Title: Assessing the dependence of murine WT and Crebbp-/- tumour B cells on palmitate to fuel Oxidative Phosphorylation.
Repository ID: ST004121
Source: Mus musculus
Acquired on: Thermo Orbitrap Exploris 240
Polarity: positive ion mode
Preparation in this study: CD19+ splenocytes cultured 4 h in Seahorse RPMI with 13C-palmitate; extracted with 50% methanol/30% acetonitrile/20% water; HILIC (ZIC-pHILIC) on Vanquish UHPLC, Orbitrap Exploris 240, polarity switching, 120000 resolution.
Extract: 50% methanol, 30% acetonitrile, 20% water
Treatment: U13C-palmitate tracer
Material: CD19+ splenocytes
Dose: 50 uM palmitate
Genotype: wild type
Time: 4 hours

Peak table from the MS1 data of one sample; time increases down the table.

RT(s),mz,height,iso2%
154,361.212,5.7e4,-
154,207.149,5.5e4,-
154,734.679,5.3e4,-
154,79.029,4.9e4,-
154,78.175,4.8e4,-
155,536.166,6.3e5,-
155,332.186,1.9e5,-
155,370.234,1.6e5,-
155,332.149,1.3e5,-
155,612.181,1.2e5,-
155,162.104,1.2e5,-
155,82.053,9.9e4,-
155,758.222,9.9e4,-
155,198.128,8.5e4,-
155,117.102,6.5e4,-
155,785.654,6.3e4,-
155,392.207,6.3e4,-
155,680.481,6.0e4,-
155,344.228,5.9e4,-
155,148.112,4.5e4,-
156,178.159,5.0e5,-
156,228.196,4.8e5,-
156,610.185,3.9e5,-
156,466.330,2.4e5,-
156,221.170,2.4e5,-
156,240.171,2.3e5,-
156,174.128,2.1e5,-
156,165.102,2.0e5,-
156,151.087,1.9e5,-
156,318.170,1.7e5,-
156,243.149,1.6e5,-
156,254.150,1.5e5,-
156,146.084,1.5e5,-
156,239.149,1.5e5,-
156,350.327,1.4e5,-
156,232.112,1.3e5,-
156,370.186,1.2e5,-
156,162.128,1.1e5,-
156,312.326,1.1e5,-
156,266.233,1.1e5,-
156,335.149,1.0e5,-
156,308.197,9.4e4,-
156,424.363,9.3e4,-
156,230.118,9.1e4,-
156,283.165,7.6e4,-
156,410.217,6.2e4,-
156,267.232,5.4e4,-
157,313.176,8.7e5,-
157,244.191,8.5e5,-
157,226.180,8.0e5,-
157,518.322,7.4e5,-
157,735.460,7.3e5,-
157,454.293,6.5e5,-
157,343.296,6.2e5,-
157,416.396,5.8e5,-
157,168.123,5.7e5,-
157,244.133,5.6e5,-
157,546.354,5.5e5,-
157,512.394,5.4e5,-
157,365.207,5.3e5,-
157,438.298,4.9e5,-
157,480.345,3.7e5,-
157,508.376,3.5e5,-
157,201.112,3.5e5,-
157,336.181,3.3e5,-
157,251.139,3.1e5,-
157,544.340,2.8e5,-
157,111.055,2.7e5,-
157,297.160,2.6e5,-
157,538.387,2.5e5,-
157,110.060,2.4e5,-
157,392.192,2.3e5,-
157,230.175,2.0e5,-
157,256.166,2.0e5,-
157,272.113,1.9e5,-
157,399.213,1.8e5,-
157,295.165,1.6e5,-
157,269.211,1.5e5,-
157,213.149,1.4e5,-
157,265.118,1.4e5,-
157,284.295,1.3e5,-
157,212.164,1.3e5,-
157,314.269,1.1e5,-
157,320.170,1.1e5,-
157,227.128,1.1e5,-
157,294.134,1.1e5,-
157,199.097,1.0e5,-
157,149.060,1.0e5,-
157,272.258,1.0e5,-
157,195.113,9.8e4,-
157,215.128,9.8e4,-
157,195.138,9.7e4,-
157,286.238,9.5e4,-
157,181.122,9.2e4,-
157,428.374,9.1e4,-
157,184.097,8.7e4,-
157,211.169,8.5e4,-
157,374.181,8.3e4,-
157,226.992,7.9e4,-
157,328.202,7.6e4,-
157,197.117,7.6e4,-
157,406.222,7.3e4,-
157,221.129,7.2e4,-
157,182.081,6.6e4,-
157,255.159,6.1e4,-
157,84.081,5.8e4,-
157,253.216,5.7e4,-
157,238.107,5.7e4,-
157,273.145,5.5e4,-
157,265.216,5.4e4,-
158,394.190,8.3e5,-
158,298.097,7.6e5,-
158,124.059,6.9e5,-
158,203.139,6.5e5,-
158,232.118,5.6e5,-
158,119.090,4.8e5,-
158,309.181,4.5e5,-
158,217.155,3.9e5,-
158,266.206,3.5e5,-
158,332.243,3.5e5,-
158,183.102,3.4e5,-
158,316.285,3.3e5,-
158,261.121,3.3e5,-
158,288.217,3.2e5,-
158,406.190,3.2e5,-
158,225.123,3.0e5,-
158,226.107,3.0e5,-
158,237.123,2.9e5,-
158,198.112,2.7e5,-
158,229.155,2.6e5,-
158,311.197,2.5e5,-
158,130.086,2.4e5,-
158,83.060,2.3e5,-
158,224.128,2.3e5,-
158,170.118,2.3e5,-
158,324.144,2.3e5,-
158,242.139,2.2e5,-
158,112.076,2.2e5,-
158,180.102,2.1e5,-
158,244.118,2.0e5,-
158,210.112,2.0e5,-
158,134.081,2.0e5,-
158,306.181,1.9e5,-
158,202.107,1.9e5,-
158,214.107,1.8e5,-
158,342.202,1.7e5,-
158,404.192,1.7e5,-
158,246.134,1.7e5,-
158,286.201,1.7e5,-
158,126.091,1.6e5,-
158,168.102,1.5e5,-
158,209.128,1.5e5,-
158,161.092,1.4e5,-
158,216.123,1.4e5,-
158,224.092,1.4e5,-
158,181.097,1.4e5,-
158,142.086,1.4e5,-
158,300.144,1.3e5,-
158,188.128,1.3e5,-
158,272.186,1.3e5,-
158,207.065,1.3e5,-
158,167.118,1.3e5,-
158,240.123,1.3e5,-
158,211.108,1.2e5,-
158,331.186,1.2e5,-
158,227.139,1.2e5,-
158,299.160,1.2e5,-
158,258.170,1.2e5,-
158,574.317,1.2e5,-
158,89.071,1.2e5,-
158,219.174,1.1e5,-
158,230.102,1.1e5,-
158,217.107,1.1e5,-
158,340.357,1.1e5,-
158,196.097,1.0e5,-
158,213.112,1.0e5,-
158,200.128,1.0e5,-
158,216.159,9.7e4,-
158,218.102,9.5e4,-
158,278.139,9.4e4,-
158,166.086,9.1e4,-
158,277.155,9.1e4,-
158,199.133,8.5e4,-
158,268.154,8.3e4,-
158,167.107,8.1e4,-
158,97.040,8.1e4,-
158,254.139,8.0e4,-
158,207.113,7.8e4,-
158,330.264,7.5e4,-
158,314.160,7.5e4,-
158,125.071,6.9e4,-
158,80.037,6.9e4,-
158,156.102,6.8e4,-
158,211.144,6.2e4,-
159,113.071,5.7e5,-
159,188.092,5.5e5,-
159,304.212,5.3e5,-
159,86.060,3.2e5,-
159,315.301,3.0e5,-
159,290.123,2.1e5,-
